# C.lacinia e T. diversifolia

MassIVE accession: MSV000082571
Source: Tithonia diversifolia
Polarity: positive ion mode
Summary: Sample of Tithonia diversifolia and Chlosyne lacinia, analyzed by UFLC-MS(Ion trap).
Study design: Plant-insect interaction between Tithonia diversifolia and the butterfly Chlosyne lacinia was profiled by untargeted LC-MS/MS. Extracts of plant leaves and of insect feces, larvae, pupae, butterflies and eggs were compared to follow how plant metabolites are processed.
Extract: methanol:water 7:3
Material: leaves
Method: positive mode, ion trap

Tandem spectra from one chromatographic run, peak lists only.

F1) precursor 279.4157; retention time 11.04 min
149.0804 [778] 170.1167 [35] 201.1259 [174] 204.8513 [165] 205.1590 [224] 215.1479 [35] 219.1440 [1000] 223.1621 [65] 261.2422 [42]

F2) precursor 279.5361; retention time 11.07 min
149.0897 [465] 177.1544 [49] 187.1793 [42] 191.0542 [36] 201.1302 [167] 204.8724 [99] 205.1797 [108] 219.1246 [1000] 223.1793 [33] 243.1123 [76]

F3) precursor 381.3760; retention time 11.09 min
163.1564 [216] 169.2190 [119] 171.2083 [139] 179.1346 [128] 181.1542 [301] 187.1989 [252] 197.1628 [293] 199.1882 [201] 201.1934 [227] 215.1756 [656] 221.1767 [105] 225.1534 [390] 229.1647 [160] 233.1072 [138] 243.1643 [1000] 244.1169 [96] 245.1447 [125] 247.2248 [175] 261.1797 [703] 275.1707 [364] 279.2144 [275] 293.2060 [163]

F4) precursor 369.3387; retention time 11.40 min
107.1191 [54] 135.1724 [110] 145.1806 [70] 157.1707 [78] 159.1765 [51] 161.1942 [118] 165.1719 [136] 166.1911 [57] 171.1815 [364] 175.1272 [98] 185.1782 [112] 187.1413 [80] 189.2141 [99] 199.1766 [472] 203.1801 [85] 217.2120 [383] 219.2084 [140] 227.2079 [967] 235.2238 [82] 245.1785 [1000] 263.1664 [791] 281.2042 [384]

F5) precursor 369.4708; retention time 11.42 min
147.1881 [125] 155.1823 [94] 157.1398 [275] 161.1772 [81] 165.1560 [101] 169.1482 [96] 175.2277 [250] 179.1174 [180] 181.2019 [151] 185.1458 [177] 189.1181 [93] 199.2010 [970] 203.1543 [167] 209.1340 [103] 217.2203 [487] 227.1623 [982] 235.2381 [173] 245.2211 [1000] 263.2019 [959] 281.2017 [470] 299.1794 [84] 351.2422 [89]

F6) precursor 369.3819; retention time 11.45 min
157.1808 [233] 163.1451 [78] 165.1645 [156] 171.1730 [337] 175.1779 [61] 179.1356 [111] 181.1777 [128] 185.1644 [98] 189.2013 [54] 191.2005 [54] 199.2474 [613] 201.2449 [127] 203.1937 [71] 217.1428 [249] 219.2037 [50] 221.2236 [42] 227.1940 [650] 235.1228 [51] 245.1752 [479] 262.7506 [83] 263.2001 [1000] 281.2222 [417]

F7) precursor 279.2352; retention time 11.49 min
149.1078 [812] 159.2037 [43] 201.1278 [141] 203.8379 [31] 205.1334 [586] 217.1796 [71] 219.1532 [1000] 223.1084 [91] 248.1485 [36] 261.2151 [63]

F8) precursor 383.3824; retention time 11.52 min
131.1662 [38] 147.1782 [63] 157.2032 [62] 159.1278 [33] 165.2103 [34] 171.1941 [124] 175.1796 [93] 181.2171 [57] 183.1984 [36] 189.1495 [53] 191.1760 [92] 193.1501 [38] 199.1774 [253] 201.1800 [117] 203.1559 [119] 217.2105 [250] 219.1033 [33] 227.2224 [136] 235.2121 [52] 245.1709 [514] 263.1736 [626] 281.1981 [1000]

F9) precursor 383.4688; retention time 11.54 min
143.1713 [40] 156.1935 [56] 159.1222 [76] 171.2178 [181] 173.2032 [39] 175.1799 [153] 181.1941 [60] 185.1165 [67] 189.2240 [116] 190.9914 [62] 191.2219 [56] 199.2093 [288] 201.2185 [125] 203.2071 [165] 217.1733 [323] 219.1937 [40] 221.2458 [102] 227.2200 [229] 235.2144 [139] 245.1640 [656] 263.1955 [898] 281.1943 [1000]

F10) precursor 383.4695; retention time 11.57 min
125.1302 [31] 147.1424 [33] 149.1451 [59] 151.1057 [56] 163.1071 [64] 173.1047 [88] 174.1795 [42] 175.1978 [84] 183.1915 [32] 189.2370 [67] 191.1194 [35] 199.2063 [221] 203.1345 [131] 217.2246 [332] 219.1628 [94] 221.1440 [66] 227.2516 [187] 235.1981 [82] 245.1667 [610] 263.2100 [778] 281.2102 [1000]

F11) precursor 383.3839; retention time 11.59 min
131.1417 [46] 143.1790 [47] 147.1271 [40] 157.0883 [66] 159.2027 [43] 171.1698 [65] 173.1963 [45] 175.1880 [181] 185.1520 [46] 189.2063 [55] 191.1864 [222] 193.1892 [108] 199.1540 [328] 201.2262 [184] 203.2103 [153] 217.2098 [457] 219.1855 [61] 227.1914 [244] 235.2407 [117] 245.2046 [853] 263.2068 [862] 281.2144 [1000]

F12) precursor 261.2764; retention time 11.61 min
159.1846 [38] 171.2101 [52] 173.1930 [95] 187.1397 [62] 197.1266 [173] 199.1479 [70] 201.1649 [189] 203.1465 [131] 215.1715 [837] 219.1243 [67] 225.1676 [76] 233.2073 [41] 243.1445 [1000]

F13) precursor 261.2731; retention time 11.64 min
159.1436 [40] 173.1454 [132] 183.1628 [36] 187.2090 [33] 197.1443 [127] 199.2112 [95] 201.1553 [168] 215.2009 [497] 225.1244 [100] 233.1951 [33] 243.1680 [1000]

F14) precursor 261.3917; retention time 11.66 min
155.1842 [66] 169.1933 [37] 171.1244 [67] 173.1618 [154] 175.0544 [39] 187.2042 [84] 189.2018 [119] 197.2054 [88] 199.1815 [101] 201.1567 [255] 215.1795 [968] 217.1960 [85] 219.2100 [80] 225.1610 [126] 243.1652 [1000]

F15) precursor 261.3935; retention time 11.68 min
145.1871 [45] 165.0399 [31] 173.1581 [152] 175.0828 [55] 187.2299 [33] 197.2245 [56] 199.1826 [39] 201.1499 [133] 203.1672 [107] 215.2041 [719] 217.1529 [48] 219.2286 [76] 225.1387 [122] 233.2101 [54] 243.1563 [1000]

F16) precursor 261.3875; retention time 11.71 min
157.1741 [49] 173.2069 [201] 197.1766 [35] 199.2318 [85] 201.2193 [466] 203.1058 [52] 214.8375 [46] 215.1747 [538] 217.2001 [80] 219.1801 [57] 225.2097 [128] 233.2455 [54] 243.2060 [1000] 244.1346 [68] 244.3067 [32]

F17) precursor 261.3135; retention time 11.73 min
173.1776 [69] 199.1593 [204] 201.1881 [217] 203.2135 [65] 215.2025 [849] 217.1673 [32] 219.2024 [52] 225.0859 [56] 233.1752 [104] 243.1520 [1000]

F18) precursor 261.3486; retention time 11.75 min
155.0994 [30] 159.1693 [30] 173.1700 [88] 175.1338 [60] 193.1170 [46] 197.1513 [142] 199.1013 [58] 201.1327 [270] 203.1428 [107] 215.1989 [626] 219.2030 [69] 225.0421 [69] 225.2185 [45] 233.1893 [66] 243.1608 [1000]

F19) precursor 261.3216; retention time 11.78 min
151.0551 [38] 155.1794 [34] 159.1166 [35] 171.2105 [65] 173.1634 [113] 174.9921 [44] 179.1168 [60] 181.0853 [41] 197.1264 [188] 199.2344 [40] 201.0994 [243] 203.1170 [86] 215.1520 [1000] 225.1734 [178] 233.0864 [136] 243.1836 [942]

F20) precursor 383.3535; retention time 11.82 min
142.1544 [67] 155.1254 [36] 157.1765 [83] 159.0503 [40] 173.1644 [55] 175.2193 [83] 181.2346 [79] 189.1695 [77] 191.1849 [183] 193.1981 [50] 199.1637 [161] 201.2434 [140] 203.2012 [282] 217.1964 [95] 219.1736 [36] 227.1658 [224] 245.1814 [638] 260.2107 [45] 263.2157 [1000] 281.2206 [813] 365.2483 [100] 366.3371 [59]

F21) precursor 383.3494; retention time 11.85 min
131.1619 [61] 137.1224 [48] 145.1681 [60] 149.1754 [93] 159.1381 [73] 173.1858 [162] 175.1810 [208] 181.1530 [106] 187.1829 [85] 189.2151 [94] 199.1800 [611] 201.1985 [157] 203.1029 [280] 217.1391 [701] 219.1680 [248] 221.2730 [70] 227.2113 [398] 235.2632 [159] 245.1940 [1000] 263.1961 [960] 281.2138 [862] 365.1502 [115]

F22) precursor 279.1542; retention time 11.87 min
149.1109 [997] 165.1796 [44] 169.0870 [59] 201.1206 [153] 205.0954 [440] 215.1795 [34] 219.1321 [1000] 243.1401 [78] 250.0856 [30]

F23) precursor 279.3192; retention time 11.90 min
149.1124 [429] 201.1371 [99] 205.1363 [216] 219.0940 [1000] 261.1785 [65]

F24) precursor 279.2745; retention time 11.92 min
149.0850 [604] 183.1998 [50] 190.8358 [33] 201.1655 [225] 205.0662 [196] 219.1164 [1000] 243.1482 [39] 261.2149 [84]

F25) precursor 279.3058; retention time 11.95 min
147.1483 [45] 149.0951 [583] 151.0844 [36] 167.1757 [57] 183.1166 [40] 200.9953 [83] 201.2006 [70] 205.1021 [315] 215.1797 [45] 219.1388 [1000] 243.1943 [88] 261.1224 [85]

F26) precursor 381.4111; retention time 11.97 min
155.1391 [66] 163.1459 [94] 165.1075 [82] 167.1900 [217] 169.1829 [76] 173.2238 [143] 179.1371 [122] 181.1771 [102] 187.2055 [198] 197.1490 [439] 199.2124 [212] 201.1681 [182] 215.1738 [597] 217.1711 [122] 225.1357 [261] 233.1889 [241] 243.1570 [965] 261.1759 [1000] 275.1663 [99] 279.1517 [597] 293.2114 [124] 363.2100 [74]

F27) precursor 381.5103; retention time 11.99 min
159.1669 [56] 167.1688 [127] 169.2204 [83] 171.2239 [78] 179.1066 [68] 181.1447 [165] 187.1928 [122] 189.1559 [69] 197.1437 [242] 199.1938 [108] 201.1592 [257] 207.1835 [86] 215.1783 [728] 219.2016 [107] 225.1965 [313] 233.1412 [194] 243.1621 [873] 261.2023 [1000] 275.2654 [65] 279.1967 [463] 293.1927 [77] 345.1800 [52]

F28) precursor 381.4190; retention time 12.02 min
165.1832 [66] 167.1763 [117] 169.1626 [164] 171.0818 [94] 173.1983 [103] 179.1548 [151] 181.2234 [78] 187.2393 [134] 197.1517 [453] 199.1701 [77] 201.1671 [97] 205.2316 [115] 207.1487 [68] 215.1966 [578] 219.2020 [95] 225.1861 [178] 233.1451 [244] 243.1473 [974] 261.2053 [1000] 279.1629 [359] 293.1533 [97] 363.1863 [129]

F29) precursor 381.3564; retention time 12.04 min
161.1435 [117] 163.1976 [143] 167.1508 [150] 169.1615 [62] 171.1836 [70] 172.9942 [63] 187.2318 [87] 191.2060 [101] 197.1892 [317] 199.1397 [86] 201.1455 [89] 205.1587 [121] 215.1503 [522] 217.1710 [71] 219.1343 [170] 225.2115 [215] 233.2555 [76] 243.2209 [1000] 247.0871 [95] 261.1898 [772] 275.2006 [187] 279.1895 [524]

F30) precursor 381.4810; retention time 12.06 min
155.1772 [86] 156.1714 [79] 157.1488 [147] 163.1670 [160] 165.1705 [128] 167.1569 [126] 173.2179 [277] 179.1924 [118] 181.1084 [201] 183.1920 [154] 187.1373 [178] 197.1718 [359] 201.1849 [178] 215.1903 [600] 219.2582 [112] 225.1694 [337] 233.1754 [135] 243.1585 [922] 261.1813 [1000] 275.1490 [149] 279.1512 [573] 363.2499 [203]
